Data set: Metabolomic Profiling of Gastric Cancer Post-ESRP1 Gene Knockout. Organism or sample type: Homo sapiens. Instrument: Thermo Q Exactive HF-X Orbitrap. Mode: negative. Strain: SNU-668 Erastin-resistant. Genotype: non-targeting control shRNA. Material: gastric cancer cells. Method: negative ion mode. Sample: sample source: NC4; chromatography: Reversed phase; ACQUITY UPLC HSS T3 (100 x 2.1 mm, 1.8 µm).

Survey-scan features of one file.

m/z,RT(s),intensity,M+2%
149.950,446,1.3e7,-
266.925,446,8.7e6,-
482.859,446,8.3e6,57
367.882,446,8.2e6,-
120.954,446,7.3e6,43
480.861,446,7.2e6,-
289.949,446,6.7e6,35
490.890,446,6.6e6,-
130.983,446,6.6e6,13
492.888,446,5.8e6,33
586.810,446,5.2e6,-
234.935,446,5.1e6,60
306.939,446,3.9e6,24
224.906,447,7.0e6,94
104.959,447,4.0e6,-
161.841,448,5.8e6,69
159.844,448,4.3e6,-
168.831,448,3.8e6,-
162.842,448,2.2e7,-
164.839,448,2.0e7,-
166.835,448,9.4e6,-
170.832,449,1.2e7,51
168.835,449,8.1e6,-
232.843,449,3.0e7,-
236.838,449,2.7e7,-
238.835,449,8.9e6,-
310.797,449,4.8e6,-
312.794,449,4.6e6,-
302.765,450,4.5e6,-
164.835,450,2.6e7,-
300.768,451,4.4e6,-
160.841,451,9.4e7,-
162.838,451,9.1e7,-
128.891,451,6.0e7,-
184.927,451,2.4e7,-
224.812,451,1.5e7,76
80.974,451,1.3e7,-
158.846,451,6.9e6,-
259.862,451,6.8e6,-
320.731,451,5.8e6,71
228.806,451,5.5e6,29
92.927,451,5.4e6,-
222.814,452,8.8e6,-
261.860,452,7.9e6,45
183.930,452,6.9e6,-
318.734,452,5.1e6,-
91.003,453,4.3e7,-
89.023,453,9.9e6,-
182.929,454,5.4e7,-
134.894,454,8.7e6,-
153.868,454,1.6e7,-
155.865,454,1.1e7,-
92.927,454,6.6e6,-
209.948,456,2.6e7,-
82.971,456,4.9e6,-
174.839,456,3.8e6,-
89.023,457,1.3e7,-
80.974,457,1.1e7,-
172.842,457,4.0e6,-
91.003,457,5.0e7,-
92.927,460,5.4e6,-
92.927,461,5.7e6,-
91.003,465,4.9e7,-
80.974,467,4.9e6,-
92.927,467,5.8e6,-
80.974,468,4.6e6,-
91.003,470,4.5e7,-
91.003,473,4.8e7,-
91.003,474,4.4e7,-
92.927,475,4.3e6,-
80.974,475,4.3e6,-
155.910,477,6.3e6,-
91.003,478,4.6e7,-
128.891,478,1.2e7,-
92.927,478,5.0e6,-
